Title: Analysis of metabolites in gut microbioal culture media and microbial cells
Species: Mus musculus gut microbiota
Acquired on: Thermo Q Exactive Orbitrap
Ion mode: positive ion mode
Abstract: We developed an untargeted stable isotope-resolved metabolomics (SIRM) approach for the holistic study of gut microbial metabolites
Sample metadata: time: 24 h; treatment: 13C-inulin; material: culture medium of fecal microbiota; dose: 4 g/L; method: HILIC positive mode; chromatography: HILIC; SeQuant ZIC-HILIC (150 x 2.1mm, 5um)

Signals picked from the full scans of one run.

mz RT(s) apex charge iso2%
210.076 494 1.3e6 - -
278.124 494 1.0e6 - -
271.140 494 1.0e6 - -
100.021 494 9.8e5 - -
388.995 494 8.3e5 - -
154.043 494 8.0e5 - -
231.044 494 7.1e5 - -
287.069 494 6.6e5 - -
391.002 494 6.6e5 - -
124.039 494 6.5e5 - -
409.084 494 6.3e5 - -
268.063 495 5.8e6 1 -
217.064 495 3.6e6 - -
117.066 495 3.4e6 - -
65.767 495 2.6e6 - -
100.022 495 2.5e6 - -
224.059 495 2.1e6 - -
303.129 495 2.0e6 - -
387.187 495 1.9e6 - -
300.067 495 1.9e6 - -
253.129 495 1.8e6 - -
112.076 495 1.8e6 - -
211.071 495 1.8e6 - -
243.108 495 1.7e6 - -
274.103 495 1.5e6 - -
224.971 495 1.4e6 - -
242.981 495 1.4e6 - -
200.092 495 1.4e6 - -
86.990 495 1.2e6 - -
245.059 495 1.1e6 - -
171.076 495 1.0e6 - -
230.989 495 1.0e6 - -
126.001 495 9.0e5 - -
105.000 495 8.9e5 - -
267.118 495 8.6e5 - -
178.111 495 8.5e5 - -
168.032 495 7.6e5 - -
314.106 495 7.6e5 - -
196.060 495 7.4e5 - -
376.116 495 7.3e5 - -
262.075 495 6.8e5 - -
214.099 495 6.8e5 - -
310.114 496 3.6e6 - -
219.105 496 2.7e6 - -
174.103 496 2.3e6 - -
285.176 496 2.2e6 - -
417.197 496 2.1e6 1 -
341.156 496 2.1e6 - -
274.140 496 1.4e6 - -
259.092 496 1.3e6 - -
172.097 496 1.2e6 - -
157.096 496 1.1e6 - -
208.118 496 9.4e5 - -
267.046 496 9.2e5 - -
284.963 496 9.0e5 - -
401.166 496 8.3e5 - -
156.077 496 6.6e5 - -
218.102 498 6.1e6 - -
223.119 498 4.9e6 - -
211.020 498 4.2e6 - -
202.098 498 4.0e6 - -
226.129 498 3.7e6 - -
285.129 498 1.6e6 - -
206.112 498 1.6e6 - -
161.056 498 1.5e6 - -
251.142 498 1.1e6 - -
266.170 498 1.0e6 - -
164.055 498 1.0e6 - -
144.029 498 7.8e5 - -
156.093 498 6.7e5 - -
123.103 498 6.6e5 - -
207.115 499 2.1e6 - -
350.101 499 1.8e6 - -
312.166 499 1.8e6 - -
279.976 499 1.2e6 - -
284.172 499 1.0e6 - -
391.093 499 9.6e5 - -
215.093 499 9.3e5 - -
303.064 499 8.6e5 - -
150.022 499 8.6e5 - -
210.016 499 7.4e5 - -
444.244 499 7.2e5 - -
302.009 499 6.7e5 - -
254.051 501 6.5e6 - -
344.145 501 6.1e6 1 -
106.069 501 4.2e6 - -
146.081 501 3.4e6 - -
304.150 501 3.1e6 - -
240.086 501 2.9e6 - -
119.072 501 2.5e6 - -
208.046 501 1.4e6 - -
261.090 501 1.4e6 - -
228.170 501 1.3e6 - -
283.049 501 1.3e6 - -
176.048 501 1.3e6 - -
250.139 501 1.2e6 - -
421.138 501 1.1e6 - -
474.218 501 1.1e6 - -
196.072 501 1.1e6 - -
539.292 501 1.0e6 - -
127.050 501 1.0e6 - -
287.144 501 9.4e5 - -
260.087 501 8.9e5 - -
631.271 501 8.2e5 - -
368.155 501 8.0e5 - -
222.097 502 6.3e6 - -
230.123 502 3.9e6 - -
242.113 502 3.4e6 - -
240.965 502 2.9e6 - -
374.166 502 2.5e6 - -
306.142 502 2.3e6 2 -
185.092 502 1.8e6 - -
355.062 502 1.6e6 - -
261.123 502 1.5e6 - -
187.071 502 1.2e6 - -
190.064 502 1.2e6 - -
134.045 502 1.0e6 - -
358.171 502 7.4e5 - -
272.124 504 6.7e6 1 -
190.071 504 4.5e6 - -
197.095 504 3.3e6 - -
252.036 504 2.9e6 - -
206.048 504 2.2e6 - -
336.006 504 2.1e6 - -
287.124 504 1.2e6 - -
283.160 504 9.6e5 - -
221.103 504 9.4e5 - -
261.002 504 8.6e5 - -
193.009 504 8.4e5 - -
246.127 504 8.1e5 - -
318.979 504 7.5e5 - -
208.100 504 7.2e5 - -
144.011 504 6.8e5 - -
316.150 504 6.7e5 - -
249.090 505 6.5e6 - -
213.098 505 6.1e6 - -
294.118 505 4.2e6 - -
204.098 505 4.1e6 1 -
259.082 505 4.0e6 - -
201.087 505 3.9e6 - -
228.072 505 3.6e6 - -
122.081 505 3.6e6 - -
212.971 505 2.9e6 - -
106.050 505 1.9e6 - -
255.110 505 1.8e6 - -
330.129 505 1.8e6 - -
428.223 505 1.7e6 - -
307.170 505 1.4e6 - -
239.102 505 1.2e6 - -
158.020 505 1.2e6 - -
284.060 505 9.4e5 - -
207.108 505 7.8e5 - -
234.053 505 7.5e5 - -
87.064 505 7.5e5 - -
489.229 506 6.4e6 1 -
199.071 506 4.4e6 - -
86.061 506 4.2e6 - -
227.066 506 4.0e6 - -
246.119 506 3.9e6 - -
203.066 506 3.9e6 - -
293.113 506 3.8e6 - -
248.058 506 3.7e6 - -
315.013 506 3.6e6 - -
375.223 506 3.5e6 - -
317.019 506 3.2e6 - -
345.024 506 2.9e6 - -
226.082 506 2.8e6 - -
232.139 506 2.6e6 - -
149.056 506 2.5e6 - -
268.150 506 2.4e6 - -
355.095 506 2.3e6 - -
347.030 506 2.2e6 - -
155.010 506 1.9e6 - -
317.080 506 1.8e6 - -
445.192 506 1.8e6 - -
248.133 506 1.6e6 - -
185.056 506 1.5e6 - -
230.048 506 1.4e6 - -
241.118 506 1.4e6 - -
297.112 506 1.4e6 - -
350.029 506 1.3e6 - -
403.175 506 1.3e6 - -
209.055 506 1.3e6 - -
353.083 506 1.2e6 - -
289.085 506 1.2e6 - -
124.051 506 1.2e6 - -
301.103 506 1.1e6 - -
164.037 506 1.0e6 - -
240.108 506 9.6e5 - -
248.113 506 9.6e5 - -
98.006 506 9.1e5 - -
150.030 506 8.9e5 - -
88.067 506 8.7e5 - -
116.017 506 7.9e5 - -
255.097 506 6.8e5 - -
212.055 506 6.8e5 - -
175.017 506 6.8e5 - -
152.110 506 6.4e5 - -
114.001 508 6.4e6 - -
277.031 508 5.9e6 1 -
166.080 508 4.3e6 - -
225.087 508 3.9e6 - -
362.101 508 3.4e6 - -
143.004 508 3.3e6 - -
183.115 508 2.6e6 - -
133.015 508 2.3e6 - -
261.054 508 2.2e6 - -
132.011 508 2.1e6 - -
344.090 508 1.8e6 - -
332.091 508 1.5e6 - -
223.081 508 1.5e6 - -
283.140 508 1.4e6 - -
209.114 508 1.4e6 - -
122.027 508 1.1e6 - -
425.169 508 9.0e5 - -
141.996 509 5.0e6 - -
295.180 509 3.4e6 - -
231.108 509 2.3e6 - -
114.055 509 2.0e6 - -
338.049 509 1.8e6 - -
277.085 509 1.6e6 - -
88.076 509 1.4e6 - -
270.119 509 1.3e6 - -
229.118 509 1.2e6 - -
247.058 509 1.1e6 - -
175.060 509 1.1e6 - -
357.134 509 9.8e5 - -
144.065 509 8.5e5 - -
120.056 509 8.4e5 - -
188.055 509 7.0e5 - -
143.045 511 6.8e6 - -
146.045 511 5.9e6 - -
133.087 511 5.3e6 - -
289.152 511 5.2e6 - -
235.074 511 3.1e6 - -
514.261 511 2.9e6 1 -
715.062 511 2.4e6 - -
131.081 511 2.3e6 - -
286.114 511 2.1e6 - -
261.119 511 2.1e6 - -
230.077 511 2.0e6 - -
133.991 511 2.0e6 - -
145.097 511 2.0e6 - -
325.085 511 1.8e6 - -
475.239 511 1.7e6 - -
134.091 511 1.7e6 - -
149.027 511 1.7e6 - -
331.160 511 1.6e6 - -
264.053 511 1.5e6 - -
375.187 511 1.0e6 - -
231.043 511 1.0e6 - -
332.970 511 1.0e6 - -
168.096 511 9.7e5 - -
125.035 511 9.3e5 - -
303.129 511 8.6e5 - -
154.117 511 8.5e5 - -
281.025 511 8.3e5 - -
222.109 511 8.1e5 - -
170.039 511 6.6e5 - -
132.084 512 6.8e6 - -
270.046 512 5.6e6 1 -
234.109 512 5.2e6 - -
270.073 512 4.8e6 - -
159.076 512 4.0e6 - -
130.077 512 3.8e6 - -
305.191 512 3.0e6 - -
266.078 512 3.0e6 - -
346.108 512 2.5e6 - -
194.039 512 2.3e6 - -
260.113 512 2.2e6 - -
255.046 512 2.2e6 - -
709.071 512 1.8e6 - -
169.035 512 1.7e6 - -
148.043 512 1.6e6 - -
305.154 512 1.6e6 - -
150.049 512 1.6e6 - -
328.161 512 1.5e6 - -
263.124 512 1.4e6 - -
152.082 512 1.3e6 - -
260.196 512 1.2e6 - -
303.064 512 1.2e6 - -
213.126 512 1.2e6 - -
373.682 512 1.1e6 - -
269.078 512 1.1e6 - -
317.145 512 9.7e5 - -
258.097 512 8.6e5 - -
403.127 512 8.4e5 - -
249.072 512 8.4e5 - -
74.024 512 8.3e5 - -
303.184 514 5.5e6 - -
156.077 514 5.2e6 - -
233.059 514 4.3e6 1 -
713.065 514 4.0e6 - -
272.069 514 4.0e6 - -
182.056 514 2.7e6 - -
334.106 514 2.5e6 - -
235.065 514 2.4e6 - -
497.059 514 2.3e6 - -
499.056 514 2.2e6 - -
218.113 514 1.6e6 - -
501.053 514 1.4e6 - -
243.043 514 1.4e6 - -
404.114 514 1.3e6 - -
148.595 514 1.3e6 - -
463.096 514 1.1e6 - -
286.990 514 1.1e6 - -
391.127 515 6.5e6 - -
270.037 515 6.4e6 - -
211.110 515 4.5e6 - -
227.124 515 3.4e6 - -
306.075 515 2.9e6 - -
304.188 515 2.6e6 - -
164.029 515 2.6e6 - -
559.235 515 2.2e6 - -
547.776 515 1.9e6 - -
383.203 515 1.7e6 - -
248.124 515 1.6e6 - -
490.213 515 1.4e6 - -
291.148 515 1.3e6 - -
208.037 515 1.2e6 - -
229.129 515 1.1e6 - -
224.032 515 1.1e6 - -
236.141 515 7.9e5 - -
292.151 516 6.2e6 - -
327.205 516 5.0e6 - -
266.143 516 4.7e6 - -
326.201 516 4.4e6 - -
179.121 516 4.1e6 - -
217.064 516 4.0e6 - -
180.124 516 3.7e6 - -
206.102 516 3.7e6 - -
166.067 516 3.4e6 - -
168.074 516 3.4e6 - -
328.208 516 3.3e6 - -
178.118 516 3.0e6 - -
116.089 516 3.0e6 - -
162.022 516 2.8e6 - -
385.209 516 2.6e6 - -
167.071 516 2.6e6 - -
202.109 516 2.5e6 - -
334.160 516 2.5e6 - -
220.119 516 2.4e6 - -
117.093 516 2.4e6 - -
366.132 516 2.3e6 - -
369.176 516 2.3e6 - -
384.206 516 2.2e6 - -
235.092 516 2.1e6 - -
200.102 516 2.1e6 - -
382.200 516 2.1e6 - -
201.105 516 2.1e6 - -
235.120 516 2.0e6 - -
115.086 516 2.0e6 - -
250.020 516 1.8e6 - -
386.213 516 1.8e6 - -
103.030 516 1.7e6 - -
503.213 516 1.6e6 - -
199.099 516 1.6e6 - -
104.033 516 1.5e6 - -
462.218 516 1.5e6 - -
252.027 516 1.4e6 - -
221.123 516 1.4e6 - -
306.194 516 1.4e6 - -
330.023 516 1.3e6 - -
169.097 516 1.2e6 - -
329.091 518 6.2e6 - -
325.198 518 5.7e6 - -
285.987 518 5.1e6 - -
114.083 518 4.2e6 - -
308.127 518 3.9e6 - -
324.195 518 3.5e6 - -
346.198 518 3.3e6 - -
264.108 518 3.1e6 - -
70.066 518 3.1e6 - -
257.113 518 3.1e6 - -
299.018 518 3.0e6 - -
149.018 518 2.7e6 - -
152.057 518 2.5e6 - -
212.118 518 2.4e6 - -
323.191 518 2.3e6 - -
165.064 518 2.3e6 - -
220.081 518 2.3e6 - -
73.076 518 2.1e6 - -
186.107 518 2.0e6 - -
203.112 518 1.8e6 - -
151.070 518 1.7e6 - -
322.188 518 1.6e6 - -
463.142 518 1.6e6 - -
267.109 518 1.3e6 - -
210.098 518 1.2e6 - -
219.116 518 1.1e6 - -
212.073 518 9.3e5 - -
217.109 518 9.2e5 - -
238.129 518 9.1e5 - -
168.944 519 2.7e6 - -
105.001 519 2.1e6 - -
330.194 519 1.9e6 - -
154.097 519 1.8e6 - -
211.987 519 1.7e6 - -
333.990 519 1.5e6 - -
239.981 519 1.3e6 - -
